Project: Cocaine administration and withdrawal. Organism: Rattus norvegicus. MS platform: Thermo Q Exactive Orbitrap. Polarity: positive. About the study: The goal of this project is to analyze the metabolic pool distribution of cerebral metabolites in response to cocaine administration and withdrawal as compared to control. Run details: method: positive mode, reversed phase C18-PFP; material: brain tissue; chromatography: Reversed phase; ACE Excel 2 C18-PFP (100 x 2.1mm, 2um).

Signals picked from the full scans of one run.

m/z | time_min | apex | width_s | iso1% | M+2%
609.5 | 4.58 | 3.1e4 | 2 | - | -
490.4 | 4.58 | 3.0e4 | 3 | - | -
174.2 | 4.59 | 4.6e4 | 29 | - | -
254.2 | 4.60 | 1.4e5 | 2 | - | -
506.2 | 4.60 | 1.1e5 | 2 | 45 | -
269.0 | 4.60 | 6.2e4 | 2 | - | -
615.1 | 4.60 | 4.5e4 | 3 | - | -
339.3 | 4.60 | 3.6e4 | 2 | - | -
389.2 | 4.60 | 3.6e4 | 2 | - | -
831.3 | 4.60 | 3.6e4 | 2 | - | -
344.3 | 4.60 | 3.5e4 | 2 | - | -
208.0 | 4.60 | 1.4e5 | 2 | - | -
639.2 | 4.60 | 1.0e5 | 2 | - | -
191.2 | 4.60 | 6.6e4 | 2 | - | -
317.2 | 4.60 | 6.1e4 | 2 | - | -
316.3 | 4.60 | 6.1e4 | 3 | - | -
630.4 | 4.60 | 4.8e4 | 2 | 46 | 30
241.1 | 4.60 | 4.6e4 | 3 | - | -
846.1 | 4.60 | 3.8e4 | 3 | - | -
176.1 | 4.60 | 3.6e4 | 32 | - | -
508.0 | 4.60 | 3.2e4 | 3 | - | -
523.7 | 4.61 | 1.3e5 | 3 | 36 | 19
177.1 | 4.61 | 1.2e5 | 3 | - | -
520.4 | 4.61 | 6.0e4 | 2 | 46 | -
222.3 | 4.61 | 4.7e4 | 13 | - | -
634.8 | 4.61 | 4.5e4 | 3 | - | -
245.1 | 4.61 | 4.3e4 | 4 | - | -
501.2 | 4.61 | 3.5e4 | 4 | - | -
645.7 | 4.62 | 4.7e4 | 2 | - | -
532.6 | 4.63 | 1.5e5 | 2 | - | -
661.1 | 4.63 | 9.1e4 | 2 | - | -
650.2 | 4.63 | 6.4e4 | 3 | - | -
529.2 | 4.63 | 4.6e4 | 1 | - | -
517.3 | 4.63 | 3.9e4 | 3 | - | -
657.1 | 4.63 | 3.7e4 | 2 | - | -
646.1 | 4.63 | 3.5e4 | 3 | - | -
530.2 | 4.63 | 3.5e4 | 2 | - | -
534.4 | 4.63 | 3.3e4 | 3 | - | -
541.4 | 4.63 | 1.4e5 | 2 | 25 | -
672.2 | 4.63 | 8.6e4 | 2 | 47 | -
542.3 | 4.63 | 8.0e4 | 3 | 56 | 21
663.5 | 4.63 | 5.2e4 | 2 | - | -
536.0 | 4.63 | 4.7e4 | 2 | - | -
537.8 | 4.63 | 4.6e4 | 2 | - | -
527.6 | 4.63 | 3.7e4 | 3 | - | -
394.4 | 4.63 | 3.7e4 | 3 | - | -
536.5 | 4.64 | 4.1e4 | 3 | - | -
678.9 | 4.64 | 3.7e4 | 2 | - | -
683.1 | 4.65 | 8.3e4 | 2 | 41 | -
552.2 | 4.65 | 6.6e4 | 2 | 50 | -
546.8 | 4.65 | 4.8e4 | 2 | - | -
694.2 | 4.65 | 7.9e4 | 2 | 49 | -
555.6 | 4.65 | 5.9e4 | 2 | 35 | -
561.0 | 4.65 | 5.2e4 | 2 | - | -
545.2 | 4.65 | 3.8e4 | 3 | - | -
562.1 | 4.65 | 3.6e4 | 3 | - | -
685.1 | 4.65 | 3.5e4 | 2 | 69 | -
696.4 | 4.65 | 3.2e4 | 2 | - | -
564.3 | 4.66 | 7.9e4 | 2 | - | -
705.1 | 4.66 | 7.5e4 | 2 | - | -
554.0 | 4.66 | 5.2e4 | 2 | - | -
557.4 | 4.66 | 5.0e4 | 2 | - | -
567.2 | 4.66 | 3.4e4 | 5 | - | -
567.9 | 4.67 | 1.4e5 | 2 | - | -
716.2 | 4.67 | 1.0e5 | 2 | - | -
568.8 | 4.67 | 8.7e4 | 2 | - | -
573.1 | 4.67 | 7.2e4 | 3 | - | -
569.9 | 4.67 | 7.1e4 | 2 | - | -
700.9 | 4.67 | 5.4e4 | 2 | - | -
322.0 | 4.67 | 4.6e4 | 2 | - | -
563.0 | 4.67 | 4.5e4 | 2 | - | -
566.3 | 4.67 | 4.4e4 | 2 | - | -
692.2 | 4.67 | 3.3e4 | 2 | - | -
711.9 | 4.67 | 3.1e4 | 2 | - | -
578.5 | 4.67 | 1.0e5 | 2 | 26 | -
581.8 | 4.67 | 7.9e4 | 2 | - | -
574.1 | 4.67 | 6.2e4 | 2 | - | -
718.5 | 4.67 | 3.5e4 | 2 | - | -
115.2 | 4.67 | 3.3e4 | 48 | - | -
727.2 | 4.68 | 6.7e4 | 2 | 75 | -
584.0 | 4.68 | 6.4e4 | 2 | - | -
580.5 | 4.68 | 5.5e4 | 2 | - | -
575.0 | 4.68 | 5.3e4 | 2 | - | -
571.7 | 4.68 | 4.5e4 | 2 | - | -
722.9 | 4.68 | 3.6e4 | 2 | 36 | -
499.6 | 4.68 | 3.5e4 | 2 | - | -
435.2 | 4.68 | 3.1e4 | 2 | - | -
596.2 | 4.69 | 1.4e5 | 1 | 17 | -
599.8 | 4.69 | 1.0e5 | 2 | 45 | -
590.7 | 4.69 | 9.9e4 | 2 | - | -
204.3 | 4.69 | 9.7e4 | 6 | - | -
498.4 | 4.69 | 5.5e4 | 3 | - | -
744.8 | 4.69 | 5.3e4 | 2 | - | -
307.2 | 4.69 | 3.4e4 | 3 | - | -
488.4 | 4.69 | 3.4e4 | 2 | - | -
749.2 | 4.69 | 1.1e5 | 2 | - | -
505.7 | 4.69 | 8.2e4 | 2 | - | -
599.5 | 4.69 | 7.9e4 | 3 | 58 | -
589.3 | 4.69 | 7.2e4 | 2 | - | -
598.2 | 4.69 | 7.1e4 | 2 | - | -
506.4 | 4.69 | 6.0e4 | 3 | - | -
502.6 | 4.69 | 4.3e4 | 2 | - | -
495.5 | 4.69 | 3.2e4 | 3 | - | -
491.3 | 4.69 | 3.0e4 | 3 | - | -
605.0 | 4.70 | 1.0e5 | 2 | 34 | -
96.0 | 4.70 | 1.0e5 | 7 | - | -
513.0 | 4.70 | 1.0e5 | 2 | - | -
760.1 | 4.70 | 8.2e4 | 2 | 51 | -
608.4 | 4.70 | 7.3e4 | 3 | - | -
261.1 | 4.70 | 5.4e4 | 3 | - | -
270.1 | 4.70 | 5.2e4 | 2 | - | -
503.2 | 4.70 | 5.1e4 | 3 | - | -
507.1 | 4.70 | 4.8e4 | 3 | - | -
493.5 | 4.70 | 3.9e4 | 2 | - | -
602.5 | 4.70 | 3.6e4 | 2 | - | -
511.6 | 4.70 | 3.4e4 | 3 | - | -
521.1 | 4.71 | 9.4e4 | 2 | 43 | -
613.8 | 4.71 | 9.3e4 | 3 | 42 | -
606.9 | 4.71 | 7.1e4 | 1 | - | -
771.1 | 4.71 | 6.5e4 | 2 | 64 | -
316.2 | 4.71 | 5.1e4 | 2 | - | -
782.0 | 4.71 | 3.7e4 | 4 | - | -
616.2 | 4.71 | 3.3e4 | 3 | - | -
766.9 | 4.71 | 3.2e4 | 2 | - | -
520.3 | 4.71 | 1.3e5 | 2 | - | -
527.5 | 4.71 | 1.1e5 | 2 | - | -
622.6 | 4.71 | 9.9e4 | 2 | - | -
626.0 | 4.71 | 9.4e4 | 2 | 48 | -
260.1 | 4.71 | 8.2e4 | 2 | - | -
242.2 | 4.71 | 7.9e4 | 3 | - | -
188.1 | 4.71 | 7.4e4 | 2 | - | -
617.2 | 4.71 | 6.9e4 | 2 | 52 | -
619.1 | 4.71 | 6.6e4 | 3 | 34 | -
615.5 | 4.71 | 6.0e4 | 2 | - | -
610.3 | 4.71 | 5.8e4 | 2 | - | -
517.5 | 4.71 | 5.3e4 | 4 | - | -
516.5 | 4.71 | 3.9e4 | 3 | - | -
783.8 | 4.71 | 3.8e4 | 2 | - | -
510.5 | 4.71 | 3.6e4 | 3 | - | -
518.6 | 4.71 | 3.3e4 | 4 | - | -
534.9 | 4.72 | 1.4e5 | 2 | 54 | -
629.4 | 4.72 | 1.3e5 | 3 | 47 | -
528.4 | 4.72 | 1.1e5 | 2 | 44 | 28
240.2 | 4.72 | 7.9e4 | 3 | - | -
634.7 | 4.72 | 7.8e4 | 2 | 61 | -
627.9 | 4.72 | 6.9e4 | 2 | - | -
539.8 | 4.72 | 5.1e4 | 3 | - | -
526.5 | 4.72 | 4.7e4 | 2 | - | -
624.6 | 4.72 | 4.5e4 | 3 | - | -
539.0 | 4.72 | 4.0e4 | 4 | - | -
243.3 | 4.72 | 3.9e4 | 3 | - | -
329.9 | 4.72 | 3.2e4 | 2 | - | -
542.3 | 4.73 | 1.4e5 | 2 | 55 | -
638.3 | 4.73 | 1.3e5 | 2 | - | -
543.0 | 4.73 | 9.0e4 | 3 | 53 | -
244.2 | 4.73 | 7.7e4 | 2 | - | -
631.4 | 4.73 | 7.4e4 | 2 | - | -
536.7 | 4.73 | 6.0e4 | 2 | - | -
628.2 | 4.73 | 6.0e4 | 2 | - | -
525.3 | 4.73 | 4.4e4 | 4 | - | -
804.3 | 4.73 | 3.9e4 | 2 | 56 | 28
289.2 | 4.73 | 3.9e4 | 4 | - | -
553.3 | 4.73 | 3.1e4 | 4 | - | -
646.9 | 4.73 | 1.4e5 | 2 | - | -
655.9 | 4.73 | 1.1e5 | 2 | 41 | -
647.7 | 4.73 | 1.0e5 | 2 | - | -
643.7 | 4.73 | 7.2e4 | 2 | 30 | -
546.7 | 4.73 | 6.8e4 | 3 | 46 | -
640.0 | 4.73 | 6.0e4 | 2 | - | -
541.3 | 4.73 | 5.3e4 | 2 | - | -
649.1 | 4.73 | 5.3e4 | 3 | 62 | -
268.2 | 4.73 | 5.0e4 | 3 | - | -
538.1 | 4.73 | 4.1e4 | 2 | - | -
657.5 | 4.73 | 3.7e4 | 3 | - | -
540.4 | 4.73 | 3.5e4 | 3 | - | -
664.6 | 4.74 | 1.0e5 | 2 | 39 | -
395.4 | 4.74 | 7.9e4 | 2 | - | -
551.5 | 4.74 | 7.5e4 | 2 | 52 | -
379.2 | 4.74 | 7.0e4 | 2 | 33 | -
652.4 | 4.74 | 6.2e4 | 2 | 32 | -
661.2 | 4.74 | 5.5e4 | 2 | 46 | -
645.7 | 4.74 | 5.5e4 | 2 | - | -
561.4 | 4.74 | 5.2e4 | 2 | - | -
548.6 | 4.74 | 5.1e4 | 2 | - | -
272.1 | 4.74 | 5.0e4 | 3 | - | -
255.3 | 4.74 | 3.9e4 | 5 | - | -
650.9 | 4.74 | 3.9e4 | 2 | - | -
555.7 | 4.75 | 5.6e4 | 3 | - | -
554.2 | 4.75 | 5.5e4 | 3 | - | -
562.6 | 4.75 | 4.8e4 | 2 | 46 | -
654.3 | 4.75 | 4.4e4 | 2 | - | -
666.6 | 4.75 | 4.1e4 | 3 | - | -
670.0 | 4.75 | 4.0e4 | 3 | 28 | -
560.0 | 4.75 | 3.6e4 | 5 | - | -
576.3 | 4.75 | 3.3e4 | 3 | - | -
564.2 | 4.75 | 1.1e5 | 2 | - | -
571.6 | 4.75 | 9.1e4 | 2 | - | -
572.5 | 4.75 | 6.8e4 | 2 | 58 | -
673.4 | 4.75 | 6.2e4 | 2 | 70 | -
682.3 | 4.75 | 5.8e4 | 2 | - | -
